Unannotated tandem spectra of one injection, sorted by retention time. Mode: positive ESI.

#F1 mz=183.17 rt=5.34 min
# ABUNDANT (>20%)
73.01 114.08 119.09 132.11 142.12 155.14
# LESS ABUNDANT (5-20%)
57.00 142.10 160.13 183.37

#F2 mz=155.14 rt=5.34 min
# ABUNDANT (>20%)
73.01 73.15 91.04 114.08 114.20 155.31
# LESS ABUNDANT (5-20%)
55.11 56.21 95.14 132.10

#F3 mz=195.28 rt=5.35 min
# ABUNDANT (>20%)
89.15 138.20 195.28
# LESS ABUNDANT (5-20%)
110.18 114.08 133.22 173.54 195.31
# LOW ABUNDANCE (<5%)
110.07 132.11

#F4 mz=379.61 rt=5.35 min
# ABUNDANT (>20%)
232.31 250.33
# LESS ABUNDANT (5-20%)
71.16 105.14 233.31 251.34
# LOW ABUNDANCE (<5%)
113.47 173.54 204.28 232.29

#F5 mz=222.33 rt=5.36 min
# ABUNDANT (>20%)
58.12 91.14 112.08 119.17 135.18 163.20 178.30 222.33
# LESS ABUNDANT (5-20%)
130.11 158.13

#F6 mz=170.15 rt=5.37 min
# ABUNDANT (>20%)
55.99 115.09 129.08 138.12 147.11 170.27
# LESS ABUNDANT (5-20%)
147.13 170.15 170.23 170.29

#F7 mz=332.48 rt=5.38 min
# ABUNDANT (>20%)
149.21
# LESS ABUNDANT (5-20%)
99.08 122.68 140.29 140.74 150.43 161.06 173.54 251.30 332.54

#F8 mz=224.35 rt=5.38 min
# ABUNDANT (>20%)
93.16 114.08 121.18 132.11 142.10 160.13 165.22 224.35
# LESS ABUNDANT (5-20%)
79.13 155.14

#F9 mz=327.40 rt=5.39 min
# ABUNDANT (>20%)
99.08 233.27 327.40
# LESS ABUNDANT (5-20%)
95.11 152.21 153.22 173.55 175.17 251.30 327.60

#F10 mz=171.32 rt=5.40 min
# ABUNDANT (>20%)
55.11 72.12 83.17 89.16 171.32
# LESS ABUNDANT (5-20%)
130.29
# LOW ABUNDANCE (<5%)
70.13 130.22 131.10 149.12

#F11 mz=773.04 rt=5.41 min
# ABUNDANT (>20%)
167.22 173.54 225.27 239.33 295.40 299.36 369.49
# LESS ABUNDANT (5-20%)
313.42 435.33 661.43

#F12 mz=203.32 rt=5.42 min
# ABUNDANT (>20%)
55.11 121.16 203.32
# LESS ABUNDANT (5-20%)
71.13 76.10 83.17 173.54 203.34
# LOW ABUNDANCE (<5%)
116.67 146.85

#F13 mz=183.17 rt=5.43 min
# ABUNDANT (>20%)
73.01 114.08 119.09 132.10 142.12 155.14
# LESS ABUNDANT (5-20%)
57.00 91.04 160.13 173.55

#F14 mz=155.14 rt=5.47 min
# ABUNDANT (>20%)
73.01 73.15 91.04 114.08 114.20 132.10 155.31
# LESS ABUNDANT (5-20%)
55.11 111.15 155.22

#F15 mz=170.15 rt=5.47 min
# ABUNDANT (>20%)
55.99 97.06 115.09 129.08 147.11 170.26
# LESS ABUNDANT (5-20%)
55.11 129.10 138.12 170.23

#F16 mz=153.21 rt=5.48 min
# ABUNDANT (>20%)
65.10 111.15 125.18 153.21
# LESS ABUNDANT (5-20%)
93.13 110.15
# LOW ABUNDANCE (<5%)
134.19

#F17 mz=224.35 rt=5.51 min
# ABUNDANT (>20%)
93.16 114.08 121.18 132.11 142.10 155.14 160.13 165.22 224.35
# LESS ABUNDANT (5-20%)
183.17

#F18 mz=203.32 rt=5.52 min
# ABUNDANT (>20%)
83.17 121.16 203.32
# LESS ABUNDANT (5-20%)
55.11 71.13 76.10
# LOW ABUNDANCE (<5%)
103.13 104.12 158.22 173.54

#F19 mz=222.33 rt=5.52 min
# ABUNDANT (>20%)
58.12 91.14 112.08 119.17 135.18 163.20 173.54 178.30 222.33
# LESS ABUNDANT (5-20%)
130.11

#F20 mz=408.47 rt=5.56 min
# ABUNDANT (>20%)
108.15 156.17 235.29 253.31 408.47
# LESS ABUNDANT (5-20%)
92.14 101.12 252.31 256.27
# LOW ABUNDANCE (<5%)
236.29

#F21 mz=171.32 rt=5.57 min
# ABUNDANT (>20%)
55.11 72.12 83.17 89.16 171.32
# LESS ABUNDANT (5-20%)
130.22 131.10
# LOW ABUNDANCE (<5%)
57.13 70.13 130.29

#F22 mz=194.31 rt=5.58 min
# ABUNDANT (>20%)
58.12 65.10 111.15 112.08 125.18 135.18 153.21 194.31
# LESS ABUNDANT (5-20%)
93.13 149.21

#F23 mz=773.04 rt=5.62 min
# ABUNDANT (>20%)
167.22 225.27 239.33 295.39 299.36 369.49
# LESS ABUNDANT (5-20%)
173.55 240.33 293.89 313.42

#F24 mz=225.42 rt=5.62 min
# ABUNDANT (>20%)
85.04 93.16 94.17 114.08 117.09 118.10 162.13 166.22 225.35 225.42

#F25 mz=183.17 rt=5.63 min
# ABUNDANT (>20%)
73.01 114.08 119.09 132.10 142.12 155.14
# LESS ABUNDANT (5-20%)
57.00 59.99 160.13 183.37

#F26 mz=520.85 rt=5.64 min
# ABUNDANT (>20%)
89.15 133.22 173.54 177.29 503.81 504.81 520.85
# LESS ABUNDANT (5-20%)
87.13 134.22 173.55

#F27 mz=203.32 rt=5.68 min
# ABUNDANT (>20%)
83.17 121.16 203.32
# LESS ABUNDANT (5-20%)
55.11 71.13 76.10 173.54
# LOW ABUNDANCE (<5%)
105.14 121.17 158.22

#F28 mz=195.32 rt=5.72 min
# ABUNDANT (>20%)
89.15 106.14 114.08 138.20 195.28
# LESS ABUNDANT (5-20%)
73.01 91.04 105.14 110.18 195.32

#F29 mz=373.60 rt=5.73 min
# ABUNDANT (>20%)
114.20 173.54 228.39 373.60
# LESS ABUNDANT (5-20%)
74.56 163.24 173.55 229.39 252.98 355.57

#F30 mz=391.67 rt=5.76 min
# ABUNDANT (>20%)
149.17 150.18 173.54
# LESS ABUNDANT (5-20%)
71.16 72.16 91.82 129.15 167.20 168.20 322.57

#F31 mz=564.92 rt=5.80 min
# ABUNDANT (>20%)
89.15 133.22 173.54 177.29 547.88 548.88 564.92
# LESS ABUNDANT (5-20%)
87.13 134.22 283.46

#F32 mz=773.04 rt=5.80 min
# ABUNDANT (>20%)
167.22 173.54 225.27 239.33 295.40 299.36 369.49
# LESS ABUNDANT (5-20%)
240.33 300.36 714.21

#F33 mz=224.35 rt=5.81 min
# ABUNDANT (>20%)
93.16 114.08 121.18 132.11 142.10 160.13 165.22 224.35
# LESS ABUNDANT (5-20%)
79.13 155.14

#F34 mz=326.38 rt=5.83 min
# ABUNDANT (>20%)
92.14 99.08 101.12 108.15 153.20 156.17 171.23 173.54 256.27 326.39

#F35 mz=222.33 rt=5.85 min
# ABUNDANT (>20%)
58.12 91.14 112.08 119.17 135.18 163.20 178.30 222.33
# LESS ABUNDANT (5-20%)
130.11 158.13

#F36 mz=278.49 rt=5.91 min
# ABUNDANT (>20%)
149.17 151.21 166.25 201.25 214.13 219.27 278.49
# LESS ABUNDANT (5-20%)
170.10 173.54 237.17

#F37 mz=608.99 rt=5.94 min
# ABUNDANT (>20%)
89.15 133.22 173.55 177.29 591.94 608.99
# LESS ABUNDANT (5-20%)
87.13 173.54 181.43 592.95

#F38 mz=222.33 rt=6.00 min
# ABUNDANT (>20%)
58.12 91.14 112.08 119.17 130.11 135.18 163.20 173.55 178.30 222.33

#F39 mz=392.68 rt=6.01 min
# ABUNDANT (>20%)
149.17 150.18 173.55 229.30 392.43
# LESS ABUNDANT (5-20%)
71.16 168.20 200.27 230.30 322.57

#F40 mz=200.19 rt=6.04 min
# ABUNDANT (>20%)
55.99 97.06 115.09 136.08 159.12
# LESS ABUNDANT (5-20%)
73.01 108.06 118.08 129.08 154.11

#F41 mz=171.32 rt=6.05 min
# ABUNDANT (>20%)
55.11 72.12 83.17 89.16 171.32
# LESS ABUNDANT (5-20%)
57.13 130.29 149.12
# LOW ABUNDANCE (<5%)
70.13 130.22

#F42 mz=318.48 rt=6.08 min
# ABUNDANT (>20%)
137.20 165.25
# LESS ABUNDANT (5-20%)
123.20 131.16 156.17 166.25 173.54 173.55 182.30 278.49

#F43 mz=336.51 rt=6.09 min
# ABUNDANT (>20%)
137.20 165.25 182.30
# LESS ABUNDANT (5-20%)
71.16 89.15 123.20 151.25 318.48 319.60
# LOW ABUNDANCE (<5%)
164.27

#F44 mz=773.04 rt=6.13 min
# ABUNDANT (>20%)
167.22 173.54 225.27 239.33 295.39 299.36 369.49
# LESS ABUNDANT (5-20%)
240.33 502.02 575.31

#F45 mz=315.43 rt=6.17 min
# ABUNDANT (>20%)
105.14 149.21
# LESS ABUNDANT (5-20%)
150.21 173.54 173.55
# LOW ABUNDANCE (<5%)
61.18 85.25 85.92 108.39 165.71

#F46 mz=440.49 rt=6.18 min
# ABUNDANT (>20%)
267.31 285.34 440.49
# LESS ABUNDANT (5-20%)
156.17 164.17 173.54 207.23 225.26 253.28 286.34

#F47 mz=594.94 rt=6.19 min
# ABUNDANT (>20%)
95.11 147.19 173.54 189.28 191.26 541.84
# LESS ABUNDANT (5-20%)
77.08 145.21 235.33 542.84

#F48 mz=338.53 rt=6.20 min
# ABUNDANT (>20%)
137.20
# LESS ABUNDANT (5-20%)
109.19 130.22 138.20 173.54 173.55 202.34 266.40
# LOW ABUNDANCE (<5%)
102.78 116.01

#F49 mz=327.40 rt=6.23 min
# ABUNDANT (>20%)
99.08 233.27 327.40
# LESS ABUNDANT (5-20%)
152.21 153.22 161.26 173.55 175.17 251.30 327.42

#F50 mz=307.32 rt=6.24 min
# ABUNDANT (>20%)
180.16 192.18 197.18 203.20 210.21 224.20 238.23 256.26 279.30
# LESS ABUNDANT (5-20%)
92.05

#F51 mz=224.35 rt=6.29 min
# ABUNDANT (>20%)
93.16 114.08 121.18 132.10 142.10 155.14 160.13 165.22 224.35
# LESS ABUNDANT (5-20%)
79.13

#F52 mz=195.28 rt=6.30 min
# ABUNDANT (>20%)
89.15 138.20 195.28
# LESS ABUNDANT (5-20%)
110.07 110.18 114.08 132.11 133.22 173.54 195.31

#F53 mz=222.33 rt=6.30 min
# ABUNDANT (>20%)
58.12 91.14 112.08 119.17 135.18 163.20 178.30 222.33
# LESS ABUNDANT (5-20%)
140.10 158.13

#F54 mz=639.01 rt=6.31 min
# ABUNDANT (>20%)
95.11 147.19 173.54 191.26 585.91
# LESS ABUNDANT (5-20%)
118.15 145.21 189.28 235.33 639.01

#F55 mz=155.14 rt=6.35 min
# ABUNDANT (>20%)
73.01 73.15 91.04 114.08 114.20 132.10 155.31
# LESS ABUNDANT (5-20%)
55.11 83.17 155.14

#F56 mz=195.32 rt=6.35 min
# ABUNDANT (>20%)
89.15 114.08 138.20 195.28
# LESS ABUNDANT (5-20%)
73.01 91.04 113.08 132.11 133.22 195.31

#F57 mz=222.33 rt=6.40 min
# ABUNDANT (>20%)
58.12 91.14 112.08 119.17 135.18 163.20 173.54 178.30 222.33
# LESS ABUNDANT (5-20%)
158.13

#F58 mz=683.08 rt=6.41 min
# ABUNDANT (>20%)
95.11 147.19 173.54 191.26 629.98
# LESS ABUNDANT (5-20%)
145.21 165.22 235.33 630.98 683.08

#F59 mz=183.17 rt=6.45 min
# ABUNDANT (>20%)
73.01 114.08 119.09 132.10 142.12 155.14
# LESS ABUNDANT (5-20%)
57.00 59.99 160.13 183.37

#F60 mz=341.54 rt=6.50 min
# ABUNDANT (>20%)
137.20 160.26
# LESS ABUNDANT (5-20%)
128.20 143.21 173.54 173.55 296.44 341.60
# LOW ABUNDANCE (<5%)
197.46 226.73

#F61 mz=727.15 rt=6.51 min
# ABUNDANT (>20%)
95.11 145.21 147.19 173.54 173.55 191.26
# LESS ABUNDANT (5-20%)
118.15 674.05 675.06 727.16

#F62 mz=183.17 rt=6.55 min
# ABUNDANT (>20%)
73.01 114.08 119.09 132.11 142.12 155.14 173.54
# LESS ABUNDANT (5-20%)
59.99 160.13 183.37

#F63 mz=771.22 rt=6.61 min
# ABUNDANT (>20%)
95.11 145.21 147.19 173.54 191.26 235.33 771.22
# LESS ABUNDANT (5-20%)
121.15 146.85 718.12

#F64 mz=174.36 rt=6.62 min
# ABUNDANT (>20%)
174.36
# LESS ABUNDANT (5-20%)
57.13 62.12 71.16 156.33
# LOW ABUNDANCE (<5%)
58.12 82.89 141.85 174.26 174.30

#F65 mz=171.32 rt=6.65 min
# ABUNDANT (>20%)
55.11 72.12 89.16 171.32
# LESS ABUNDANT (5-20%)
70.13 83.17 130.29 149.12
# LOW ABUNDANCE (<5%)
57.13 130.22

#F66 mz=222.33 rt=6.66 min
# ABUNDANT (>20%)
58.12 91.14 112.08 119.17 135.18 163.20 178.30 222.33
# LESS ABUNDANT (5-20%)
158.13 173.55

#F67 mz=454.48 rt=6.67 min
# ABUNDANT (>20%)
108.15 156.17 173.54 256.27 372.40 413.68 454.48
# LESS ABUNDANT (5-20%)
92.14 282.28 290.35

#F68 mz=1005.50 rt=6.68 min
# ABUNDANT (>20%)
173.54 618.02 619.02
# LESS ABUNDANT (5-20%)
397.77 399.09 437.78 455.80 578.83 593.92 646.33

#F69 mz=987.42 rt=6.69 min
# ABUNDANT (>20%)
173.54 173.55 618.02
# LESS ABUNDANT (5-20%)
279.88 321.52 325.44 466.94 609.23 759.43 766.02

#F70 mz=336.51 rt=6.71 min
# ABUNDANT (>20%)
128.20 137.20
# LESS ABUNDANT (5-20%)
89.15 133.22 151.25 173.54 200.33 319.60
# LOW ABUNDANCE (<5%)
71.16 111.15

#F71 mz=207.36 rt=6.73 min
# ABUNDANT (>20%)
55.11 57.13 89.15
# LESS ABUNDANT (5-20%)
83.17 101.20 133.22 151.25
# LOW ABUNDANCE (<5%)
85.04 107.18 145.27

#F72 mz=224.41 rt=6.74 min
# ABUNDANT (>20%)
57.13 89.15 93.16 114.08 133.22 142.10 151.25 165.22 207.36 224.35

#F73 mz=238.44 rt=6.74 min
# ABUNDANT (>20%)
89.15 133.22 151.25 207.36
# LESS ABUNDANT (5-20%)
57.13 145.27 146.84 146.85 173.54 238.44

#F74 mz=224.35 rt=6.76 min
# ABUNDANT (>20%)
89.15 93.16 114.08 133.22 142.10 151.25 160.13 165.22 207.36 224.35

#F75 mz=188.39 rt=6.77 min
# ABUNDANT (>20%)
188.39
# LESS ABUNDANT (5-20%)
57.13 58.12 76.15 124.09 173.54
# LOW ABUNDANCE (<5%)
64.99 114.20 135.95 155.78

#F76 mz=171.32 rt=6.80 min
# ABUNDANT (>20%)
55.11 72.12 83.17 89.16 171.32
# LOW ABUNDANCE (<5%)
57.13 70.13 130.22 130.29 149.12

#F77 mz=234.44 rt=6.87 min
# ABUNDANT (>20%)
186.37 234.44
# LESS ABUNDANT (5-20%)
56.11 74.13 88.16 122.20
# LOW ABUNDANCE (<5%)
57.13 58.12 71.16 108.07

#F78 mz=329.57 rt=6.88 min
# ABUNDANT (>20%)
99.08 114.20 228.39 329.57
# LESS ABUNDANT (5-20%)
132.23 173.54 197.36 227.40 245.43 329.52

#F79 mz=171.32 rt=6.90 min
# ABUNDANT (>20%)
55.11 72.12 83.17 89.16 171.32
# LOW ABUNDANCE (<5%)
70.13 130.22 130.29 149.12

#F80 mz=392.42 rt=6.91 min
# ABUNDANT (>20%)
149.17 228.29 229.30 244.30 292.32 392.43
# LESS ABUNDANT (5-20%)
101.12 150.18 199.26 214.26

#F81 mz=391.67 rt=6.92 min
# ABUNDANT (>20%)
149.17 228.29 244.30 292.32
# LESS ABUNDANT (5-20%)
71.16 101.12 167.20 199.26 214.26 229.30

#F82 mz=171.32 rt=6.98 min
# ABUNDANT (>20%)
55.11 72.12 83.17 89.16 171.32
# LOW ABUNDANCE (<5%)
130.22 130.29 149.12

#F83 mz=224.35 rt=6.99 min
# ABUNDANT (>20%)
93.16 114.08 121.18 142.10 160.13 165.22 224.35
# LESS ABUNDANT (5-20%)
58.12 79.13 132.11

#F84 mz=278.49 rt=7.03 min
# ABUNDANT (>20%)
149.17 151.21 166.25 201.25 214.13 219.27 278.49
# LESS ABUNDANT (5-20%)
170.10 173.54 237.17

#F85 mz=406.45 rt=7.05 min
# ABUNDANT (>20%)
151.19 156.17 173.54 306.35 406.45
# LESS ABUNDANT (5-20%)
65.71 72.87 76.90 111.22 242.32

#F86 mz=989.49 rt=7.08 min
# ABUNDANT (>20%)
173.54 602.01 603.01
# LESS ABUNDANT (5-20%)
173.55 177.34 403.82 421.76 422.77 639.16 797.25

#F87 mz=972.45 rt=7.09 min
# ABUNDANT (>20%)
173.54 602.01 603.01
# LESS ABUNDANT (5-20%)
181.86 212.54 258.84 268.31 439.79 599.23 833.70

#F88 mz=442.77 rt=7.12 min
# ABUNDANT (>20%)
114.20 173.54 228.39 341.58 442.77
# LESS ABUNDANT (5-20%)
227.40 245.43 340.60 358.62 424.74

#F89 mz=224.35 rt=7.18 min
# ABUNDANT (>20%)
93.16 114.08 121.18 132.11 142.10 155.14 160.13 165.22 183.17 224.35

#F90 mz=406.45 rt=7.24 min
# ABUNDANT (>20%)
92.14 108.15 156.17 173.54 406.46
# LESS ABUNDANT (5-20%)
67.36 151.19 173.55 230.97 251.30

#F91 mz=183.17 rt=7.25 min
# ABUNDANT (>20%)
114.08 119.09 132.10 142.12 155.14 173.54
# LESS ABUNDANT (5-20%)
59.99 73.01 142.10 160.13

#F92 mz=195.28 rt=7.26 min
# ABUNDANT (>20%)
89.15 114.08 138.20 195.28
# LESS ABUNDANT (5-20%)
72.01 73.01 110.07 110.18 133.22 195.31

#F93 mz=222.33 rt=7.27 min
# ABUNDANT (>20%)
58.12 91.14 112.08 119.17 135.18 140.10 163.20 178.30 222.33
# LESS ABUNDANT (5-20%)
118.16

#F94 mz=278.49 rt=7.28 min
# ABUNDANT (>20%)
151.21 166.25 201.25 219.27 278.49
# LESS ABUNDANT (5-20%)
149.17 170.10 214.13
# LOW ABUNDANCE (<5%)
173.55 237.17

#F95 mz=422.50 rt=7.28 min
# ABUNDANT (>20%)
108.15 156.17 167.24 235.29 267.34 422.50
# LESS ABUNDANT (5-20%)
92.14 236.29
# LOW ABUNDANCE (<5%)
266.34 268.35

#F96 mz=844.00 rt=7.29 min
# ABUNDANT (>20%)
235.29 422.50 423.51
# LESS ABUNDANT (5-20%)
156.17 167.24 267.34
# LOW ABUNDANCE (<5%)
108.15 236.29 268.35 390.44

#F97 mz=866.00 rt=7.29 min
# ABUNDANT (>20%)
173.54 444.51 445.51
# LESS ABUNDANT (5-20%)
192.88 225.69 257.29 284.27 292.02 307.68 485.57

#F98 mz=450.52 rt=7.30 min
# ABUNDANT (>20%)
173.54 235.29 418.47 450.53
# LESS ABUNDANT (5-20%)
167.24 266.34 419.47
# LOW ABUNDANCE (<5%)
141.27 236.29 447.60

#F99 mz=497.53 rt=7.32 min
# ABUNDANT (>20%)
108.15 156.17 282.28
# LESS ABUNDANT (5-20%)
92.14 157.17 173.54 199.21 299.32 325.33
# LOW ABUNDANCE (<5%)
190.23

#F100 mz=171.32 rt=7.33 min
# ABUNDANT (>20%)
55.11 72.12 89.16 171.32
# LESS ABUNDANT (5-20%)
83.17 130.29 149.12
# LOW ABUNDANCE (<5%)
57.13 70.13 130.22

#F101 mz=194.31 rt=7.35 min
# ABUNDANT (>20%)
58.12 135.18 194.31
# LESS ABUNDANT (5-20%)
107.16 112.08 112.10 149.21 173.54
# LOW ABUNDANCE (<5%)
153.15 176.25

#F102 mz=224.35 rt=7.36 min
# ABUNDANT (>20%)
93.16 114.08 121.18 132.11 142.10 155.14 160.13 165.22 224.35
# LESS ABUNDANT (5-20%)
183.17

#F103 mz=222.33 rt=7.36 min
# ABUNDANT (>20%)
58.12 91.14 112.08 119.17 135.18 140.10 163.20 178.30 222.33
# LESS ABUNDANT (5-20%)
158.13

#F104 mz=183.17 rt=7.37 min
# ABUNDANT (>20%)
59.99 114.08 119.09 132.11 142.12 155.14
# LESS ABUNDANT (5-20%)
57.00 73.01 160.13 173.54

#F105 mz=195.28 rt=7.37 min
# ABUNDANT (>20%)
89.15 114.08 138.20 195.28 195.31
# LESS ABUNDANT (5-20%)
73.01 110.07 110.18 133.22 136.18

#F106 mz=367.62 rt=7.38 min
# ABUNDANT (>20%)
137.20 168.30 304.49 327.40
# LESS ABUNDANT (5-20%)
133.23 138.20 151.26 169.31 173.54 233.27

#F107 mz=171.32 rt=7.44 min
# ABUNDANT (>20%)
55.11 72.12 89.16 171.32
# LESS ABUNDANT (5-20%)
70.13 83.17 130.29
# LOW ABUNDANCE (<5%)
57.13 130.22 131.10

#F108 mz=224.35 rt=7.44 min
# ABUNDANT (>20%)
93.16 114.08 121.18 132.10 142.10 155.14 160.13 165.22 183.17 224.35

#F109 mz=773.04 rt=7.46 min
# ABUNDANT (>20%)
167.22 173.54 225.27 239.33 295.40 299.36 369.49
# LESS ABUNDANT (5-20%)
287.18 398.08 632.86

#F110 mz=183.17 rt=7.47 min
# ABUNDANT (>20%)
73.01 114.08 119.09 132.11 142.12 155.14
# LESS ABUNDANT (5-20%)
59.99 160.13 173.54 183.37

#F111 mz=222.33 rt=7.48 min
# ABUNDANT (>20%)
58.12 91.14 112.08 119.17 135.18 163.20 178.30 222.33
# LESS ABUNDANT (5-20%)
140.10 158.13

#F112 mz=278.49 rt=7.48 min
# ABUNDANT (>20%)
166.25 201.25 219.27 278.49
# LESS ABUNDANT (5-20%)
149.17 151.21 170.10 173.54 214.13
# LOW ABUNDANCE (<5%)
237.17

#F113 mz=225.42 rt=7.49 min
# ABUNDANT (>20%)
93.16 94.17 114.08 117.09 118.10 141.14 162.13 185.17 225.35 225.42

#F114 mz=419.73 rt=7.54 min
# ABUNDANT (>20%)
71.16 85.19 149.17
# LESS ABUNDANT (5-20%)
152.48 171.31 173.54 173.55 201.31 299.85 322.70

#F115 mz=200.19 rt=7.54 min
# ABUNDANT (>20%)
55.99 97.06 115.09 136.08 159.12
# LESS ABUNDANT (5-20%)
73.01 91.04 108.06 138.12 154.11

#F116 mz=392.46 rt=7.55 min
# ABUNDANT (>20%)
137.20 149.17 156.17 173.55 228.33 292.35
# LESS ABUNDANT (5-20%)
150.18 173.54 293.36 392.46

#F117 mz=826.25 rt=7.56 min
# ABUNDANT (>20%)
173.55 455.80 456.81
# LESS ABUNDANT (5-20%)
173.54 437.78 650.04 651.04
# LOW ABUNDANCE (<5%)
217.37 313.52 473.83

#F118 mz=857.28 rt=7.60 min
# ABUNDANT (>20%)
173.55 469.80 470.80
# LESS ABUNDANT (5-20%)
173.54 451.77 487.82 664.03 665.04
# LOW ABUNDANCE (<5%)
403.36 626.89

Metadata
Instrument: Orbitrap ID-X
Study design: Interlaboratory comparison of LC-MS analysis of marine dissolved organic matter and algal extracts. Samples include algal extracts (A), a mixture (M), and dilutions/mixtures thereof, with blanks and QC mixes measured in triplicate in positive mode.
Preparation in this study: Solid-phase extraction (PPL) of marine DOM and algal extracts; LC-MS/MS on Orbitrap ID-X, positive mode, data-dependent MS2.
Sample: method: Orbitrap ID-X, positive mode, MS2; run type: pooled QC
Study: DOM Interlab-LCMS 2021 - lab13
MassIVE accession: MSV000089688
